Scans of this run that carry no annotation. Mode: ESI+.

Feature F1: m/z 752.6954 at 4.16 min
120.0798|10
147.0746|8
244.1273|63
245.1281|10
278.1472|10
296.1577|10
341.1794|100
342.1832|21
395.2263|12
516.7238|10
526.2642|8
621.7924|10
622.2916|7
670.2752|9

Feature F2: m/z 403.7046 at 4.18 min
70.0658|16
120.0798|100
121.0829|9
141.1011|14
169.0954|15
217.1315|27
219.1471|48
220.1507|7
245.1119|39
246.1156|5
247.1416|28
248.1439|4
300.1685|6
318.1778|8

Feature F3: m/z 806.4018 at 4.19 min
120.0798|8
217.1315|14
219.1470|8
245.1115|100
246.1146|12
247.1415|11
316.1626|9
318.1784|9
392.1800|10
489.2304|44
490.2336|13
560.2668|16
562.2966|10
806.4017|17

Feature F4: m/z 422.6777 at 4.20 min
120.0797|100
129.1022|18
222.1006|23
255.1065|13
296.1356|13
326.1435|41
335.1546|42
335.6529|17
349.1494|14
358.1566|72
358.6565|42
399.6742|56
400.1772|24
422.6758|49

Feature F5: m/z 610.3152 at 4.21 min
120.0796|19
129.1008|43
143.1162|28
186.1223|28
199.1059|18
217.1311|100
227.1000|66
245.1258|43
326.1682|46
333.1765|23
403.2037|27
480.2407|23
525.2625|34
525.7651|24

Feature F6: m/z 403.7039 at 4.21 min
70.0653|17
110.0704|5
120.0796|100
121.0824|8
141.1008|15
169.0963|13
217.1323|19
218.1345|5
219.1470|40
220.1481|9
245.1120|31
247.1415|24
300.1682|6
318.1794|7

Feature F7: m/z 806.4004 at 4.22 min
120.0797|8
217.1311|14
219.1468|8
245.1112|100
246.1144|12
247.1419|11
316.1621|9
318.1784|8
392.1798|9
489.2294|35
490.2321|10
560.2664|14
562.2977|9
806.3999|13

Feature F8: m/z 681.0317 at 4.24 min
101.0702|16
136.0739|100
155.0794|29
183.1477|30
211.1407|22
249.1568|64
250.1588|15
266.1114|16
268.1633|25
277.1513|20
310.2097|16
351.1991|34
521.7698|24
644.3762|16

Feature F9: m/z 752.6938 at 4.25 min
120.0794|11
147.0753|8
244.1264|61
245.1270|9
278.1470|8
296.1563|11
341.1779|100
342.1809|20
395.2242|11
516.7209|13
526.2637|8
621.7870|10
622.2891|9
670.2708|9

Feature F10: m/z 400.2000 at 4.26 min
70.0660|26
86.0960|11
120.0796|100
121.0833|8
136.0740|57
165.0521|11
182.0790|7
233.1251|44
233.1621|40
234.1289|7
234.1640|7
261.1219|9
261.1567|19
279.1303|28

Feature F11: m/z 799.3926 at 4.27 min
233.1257|23
233.1618|6
234.1292|4
261.1204|16
261.1567|12
279.1304|100
280.1338|17
358.2081|11
442.1926|7
493.2747|5
521.2691|6
539.2438|30
540.2465|10
799.3920|6

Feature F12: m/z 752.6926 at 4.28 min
120.0793|10
147.0742|9
244.1258|54
245.1261|8
278.1462|9
296.1555|9
341.1773|100
342.1799|19
395.2254|10
516.7219|10
526.2650|7
621.7857|10
622.2859|6
670.2681|8

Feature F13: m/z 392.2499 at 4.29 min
86.0961|17
103.0530|2
120.0794|100
121.0822|9
132.1006|2
136.0739|2
233.1619|17
234.1642|2
245.1831|5
261.1563|2

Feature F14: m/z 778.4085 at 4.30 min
136.0737|100
169.1317|28
181.0949|51
249.1559|54
258.1050|53
277.1513|59
292.1256|100
371.1879|36
406.1932|43
421.1662|64
534.2501|53
568.3273|29
647.3327|45
778.4155|74

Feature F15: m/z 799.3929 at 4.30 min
233.1258|21
233.1615|6
234.1274|4
261.1214|12
261.1570|12
279.1304|100
280.1337|16
341.1771|7
358.2075|8
442.1914|6
539.2437|21
540.2469|8
797.3833|5
797.8801|4

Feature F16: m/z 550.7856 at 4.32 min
70.0658|11
136.0742|35
155.0797|26
183.1470|19
213.0849|17
217.1311|21
230.1109|100
231.1136|12
235.1414|21
245.1254|15
252.1302|17
337.2194|41
365.2135|25
399.1978|13

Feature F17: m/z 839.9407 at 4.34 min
136.0744|25
147.0734|14
185.1622|23
213.1573|34
217.1314|17
244.1256|100
245.1274|25
263.1358|16
376.2184|9
652.3359|19
652.8392|11
734.3649|9
816.4291|9
839.9397|14

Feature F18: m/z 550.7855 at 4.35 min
70.0657|17
136.0732|35
155.0795|26
183.1458|17
213.0838|21
217.1312|29
230.1102|100
235.1412|21
245.1111|62
252.1304|15
263.1353|13
337.2188|46
365.2136|23
399.1993|12

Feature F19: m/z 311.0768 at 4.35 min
92.0488|16
108.0432|34
127.0484|3
141.0512|4
154.0589|11
155.0661|8
156.0092|40
156.0746|100
157.0770|7
173.0556|7
218.0200|9
230.0768|5
245.1000|13
311.0767|21

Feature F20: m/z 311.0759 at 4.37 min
92.0487|19
108.0428|38
127.0487|3
141.0508|4
154.0585|11
155.0661|8
156.0087|39
156.0743|100
157.0774|6
173.0556|7
218.0197|8
230.0761|5
245.0992|12
311.0757|19

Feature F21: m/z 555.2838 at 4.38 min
70.0657|9
120.0794|8
217.1295|9
233.1608|7
245.1093|100
246.1125|12
259.1510|11
287.1469|7
423.2437|5
434.2124|7
451.2384|7
522.3112|12
533.2794|6
550.3049|12

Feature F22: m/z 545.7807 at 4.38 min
101.0697|15
120.0790|100
121.0821|10
188.0914|9
191.1148|15
255.1044|9
272.1310|22
279.1661|22
293.1575|19
315.1722|10
371.1837|18
375.1754|11
403.1699|65
404.1725|14

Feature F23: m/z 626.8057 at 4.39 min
101.0692|16
120.0791|100
121.0809|10
191.1153|15
201.1198|10
219.1055|9
279.1654|39
425.1936|11
434.1913|10
529.2021|10
547.2108|18
565.2233|15
623.0217|14
624.0235|35

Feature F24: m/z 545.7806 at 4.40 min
101.0696|15
120.0789|100
121.0819|9
188.0916|8
191.1148|14
255.1048|10
272.1308|25
279.1657|18
293.1577|15
315.1725|9
371.1838|11
375.1752|12
403.1696|62
404.1722|13

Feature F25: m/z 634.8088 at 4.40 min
70.0653|8
136.0732|7
228.1308|8
233.1245|11
243.1048|8
279.1292|100
280.1327|17
342.1720|6
357.1467|10
359.1985|8
390.1703|5
470.2289|8
504.2125|6
617.2949|10

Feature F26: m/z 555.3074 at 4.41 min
86.0958|28
120.0789|69
121.0823|6
136.0736|6
182.0783|16
199.1777|10
227.1712|6
233.1608|100
234.1638|17
261.1554|61
262.1587|11
295.1602|35
296.1642|6
374.2386|5

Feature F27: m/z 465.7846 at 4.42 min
86.0957|26
110.0698|22
120.0790|100
130.0475|33
147.0743|32
183.1460|23
191.1144|84
192.1171|12
211.1406|27
219.1091|38
223.1515|32
245.1822|21
251.1467|37
461.2806|27

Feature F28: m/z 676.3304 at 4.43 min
104.0512|9
120.0788|10
166.0833|10
181.0941|8
201.1020|8
217.1296|12
226.1511|23
245.1236|8
263.1346|100
264.1379|17
326.1658|8
376.1631|17
389.2118|10
676.3303|8

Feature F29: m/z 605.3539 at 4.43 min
86.0956|62
105.0645|35
129.1002|24
132.1000|23
173.1256|54
183.1466|21
201.1202|22
216.0940|100
226.1516|78
245.1816|32
298.1707|24
330.1351|41
340.1924|24
453.2763|24

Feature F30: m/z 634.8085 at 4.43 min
70.0655|7
136.0735|12
228.1300|7
229.0901|6
233.1238|10
243.1054|9
261.1176|6
279.1291|100
280.1301|15
342.1739|7
357.1469|9
470.2291|9
600.2719|6
617.2933|9

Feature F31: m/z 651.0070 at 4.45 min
120.0788|100
121.0821|10
129.1000|12
141.0997|16
169.0942|21
199.1044|16
217.1299|37
219.1452|95
220.1483|15
227.0987|39
245.1241|19
247.1395|52
248.1429|10
326.1656|20

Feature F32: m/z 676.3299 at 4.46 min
70.0657|9
104.0515|10
120.0786|12
166.0823|10
181.0945|8
217.1304|11
226.1509|24
229.0955|9
245.1232|9
263.1340|100
264.1368|15
326.1640|9
376.1621|14
389.2114|8

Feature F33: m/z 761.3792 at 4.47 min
120.0788|46
269.1027|39
295.1355|43
323.1643|57
380.1664|52
392.1863|100
397.1572|43
410.1978|49
485.2310|45
640.3568|50
673.3314|36
682.3379|60
747.8547|48
748.3596|45

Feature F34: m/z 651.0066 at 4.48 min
120.0786|100
121.0818|10
129.1000|14
141.0996|16
169.0943|21
199.1039|16
217.1297|33
219.1451|91
220.1476|13
227.0985|40
245.1236|15
247.1397|39
318.1752|8
326.1653|18

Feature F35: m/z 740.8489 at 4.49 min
166.0837|11
167.0798|9
185.0879|13
217.1295|23
226.1501|23
233.0910|19
245.1238|17
261.0868|12
263.1334|100
264.1374|19
326.1648|10
389.2077|10
610.8108|9
714.3682|11

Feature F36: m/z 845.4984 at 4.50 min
183.1457|10
211.1403|17
292.1239|8
339.1968|28
452.2791|27
502.2575|16
587.3455|8
601.3243|10
615.3393|23
616.3425|9
714.4060|21
715.4080|10
732.4170|8
845.4985|100

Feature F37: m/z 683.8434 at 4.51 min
120.0788|62
129.0999|17
169.0944|15
217.1295|31
219.1451|100
220.1480|15
227.0981|32
245.1239|21
247.1398|74
318.1747|16
326.1643|30
480.2378|17
525.2590|17
560.7769|19

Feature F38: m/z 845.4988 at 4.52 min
183.1454|14
211.1400|22
292.1235|10
339.1970|35
452.2787|31
502.2578|18
587.3456|9
601.3249|13
615.3386|24
616.3438|10
714.4041|21
715.4107|11
732.4174|9
845.4976|100

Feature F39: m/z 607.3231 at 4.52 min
136.0733|16
155.0791|14
183.1458|13
185.1617|17
213.0829|14
213.1562|15
217.1297|12
230.1094|100
231.1122|12
245.1242|10
252.1297|9
337.2176|28
365.2116|19
399.1956|8

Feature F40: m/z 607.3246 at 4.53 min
70.0657|9
136.0732|17
155.0790|16
183.1461|14
185.1620|18
213.0835|15
213.1563|18
217.1298|13
230.1098|100
231.1130|10
245.1240|11
252.1291|10
337.2183|31
365.2123|18

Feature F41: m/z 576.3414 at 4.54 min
86.0958|30
155.0791|19
183.1466|28
231.1666|37
342.1974|31
356.1950|20
390.7233|47
391.2254|24
404.7205|100
405.2216|53
410.2458|17
447.2643|25
447.7670|16
461.2623|20

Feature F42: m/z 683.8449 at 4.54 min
120.0788|83
129.1001|21
169.1300|41
217.1307|35
219.1459|100
227.0983|38
245.1248|20
247.1398|62
318.1757|20
326.1645|26
338.1292|23
409.2025|19
437.1968|27
525.2614|19

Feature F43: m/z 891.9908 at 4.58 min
136.0736|66
199.1778|50
227.1725|79
258.1047|26
292.1248|77
390.2327|32
421.1670|58
518.2894|29
647.3312|68
648.3347|29
769.4245|25
826.4462|78
827.4467|30
891.9894|100

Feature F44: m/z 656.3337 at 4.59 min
101.0704|22
130.0638|18
200.1366|7
270.1201|31
280.1021|7
297.1157|36
298.1155|52
299.1191|9
309.1175|7
315.1423|18
398.1782|9
426.1726|100
427.1755|24
525.2404|9

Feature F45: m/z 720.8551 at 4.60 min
70.0667|15
136.0746|19
147.0757|21
183.1449|13
187.1053|17
212.0992|14
227.0986|14
233.1252|38
244.1269|100
245.1296|16
261.1216|24
281.1241|19
299.1300|16
337.2202|22

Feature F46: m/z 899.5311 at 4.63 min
227.1015|34
315.1440|57
326.1699|40
355.2327|92
414.2131|21
443.2027|23
491.2475|100
541.3102|27
545.3055|24
669.3695|42
735.3677|74
768.4370|52
769.4416|26
899.5300|67

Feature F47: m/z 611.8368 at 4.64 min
70.0666|8
120.0820|3
148.0601|3
217.1335|6
227.1027|2
245.1139|100
246.1177|12
253.1669|13
270.1934|4
295.1439|3
400.2369|8
536.3356|3
547.3010|2
564.3330|6

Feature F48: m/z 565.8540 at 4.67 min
86.0977|17
183.1504|32
211.1456|44
216.0991|45
217.0835|39
223.1575|17
234.1144|21
251.1520|100
252.1547|15
324.2313|21
364.2369|84
365.2404|19
376.2001|29
421.2840|17

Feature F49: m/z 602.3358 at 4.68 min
86.0978|24
101.0722|21
120.0817|100
233.1662|15
245.1877|37
272.1368|16
293.1648|30
307.1622|19
371.1921|59
371.6929|26
403.1789|55
406.7109|46
407.2123|23
585.3224|27

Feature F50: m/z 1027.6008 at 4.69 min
242.1520|46
315.1468|30
355.2374|24
466.2723|29
483.2963|43
545.3130|20
556.2922|18
655.3627|18
669.3772|37
797.4348|28
896.5026|28
897.5085|22
1010.5847|20
1027.6002|100

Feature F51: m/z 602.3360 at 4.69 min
86.0981|27
101.0722|21
120.0817|100
233.1664|14
245.1879|31
272.1375|17
293.1647|29
307.1622|15
371.1924|46
371.6936|21
403.1793|57
406.7114|32
407.2124|16
585.3221|28

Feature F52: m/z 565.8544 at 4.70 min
86.0977|20
166.0618|15
183.1509|28
211.1458|42
216.0995|36
217.0838|39
223.1570|19
234.1130|25
251.1519|100
324.2314|16
364.2371|87
365.2401|18
376.1996|27
421.2871|18

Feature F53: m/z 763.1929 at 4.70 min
136.0769|12
142.0876|11
187.1093|100
188.1119|11
215.1041|13
226.1203|19
340.1895|10
357.2164|50
358.2204|10
709.4191|14
709.6697|23
709.9185|22
710.1696|12
763.1945|21

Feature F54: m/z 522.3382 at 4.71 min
130.0508|56
147.0772|78
166.0620|18
183.1505|33
211.1458|43
223.1571|19
234.1256|20
251.1521|100
252.1549|16
260.1624|28
324.2307|14
364.2376|79
365.2401|20
376.2014|28

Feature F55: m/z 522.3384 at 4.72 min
130.0509|58
147.0775|72
166.0623|21
183.1505|33
211.1458|42
223.1572|23
234.1255|21
251.1522|100
252.1549|16
260.1625|22
324.2308|13
364.2376|75
365.2404|18
376.2010|27

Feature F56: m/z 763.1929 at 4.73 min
136.0770|12
142.0877|12
187.1093|100
188.1121|11
215.1045|12
226.1205|22
340.1891|11
357.2168|46
358.2193|11
709.4174|14
709.6703|25
709.9191|19
710.1702|14
763.1951|25

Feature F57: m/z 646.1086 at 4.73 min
136.0770|24
147.0783|20
166.0616|25
183.1517|38
187.1104|22
211.1471|28
217.1190|43
223.1573|19
251.1517|100
302.1535|31
313.1420|19
314.1740|45
364.2375|55
574.3758|32

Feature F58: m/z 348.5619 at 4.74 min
110.0724|53
130.0515|29
138.0669|13
147.0758|14
166.0630|51
178.1359|15
183.1500|38
211.1455|20
223.1559|35
233.1421|18
234.1250|30
251.1514|100
261.1363|20
279.1478|15

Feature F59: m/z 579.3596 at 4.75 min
86.0978|13
110.0723|25
130.0508|45
147.0773|77
183.1505|18
211.1454|25
251.1523|17
260.1620|33
347.1860|22
365.1961|100
366.1986|20
393.2395|20
478.2808|55
479.2837|15

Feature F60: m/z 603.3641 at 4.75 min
86.0978|25
120.0824|22
130.0509|59
147.0774|100
183.1509|29
187.1090|37
211.1461|36
230.1151|28
234.1254|34
251.1526|22
260.1614|49
359.1738|25
377.1860|22
472.2594|26

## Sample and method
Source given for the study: food metagenome
Instrument: maXis
Extract: ethanol-water (19:1)
Setting: solid material, frozen
Method: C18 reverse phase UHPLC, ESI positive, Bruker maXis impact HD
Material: Sour_cream
Data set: GFOP - Food - Beverage - Data set 1
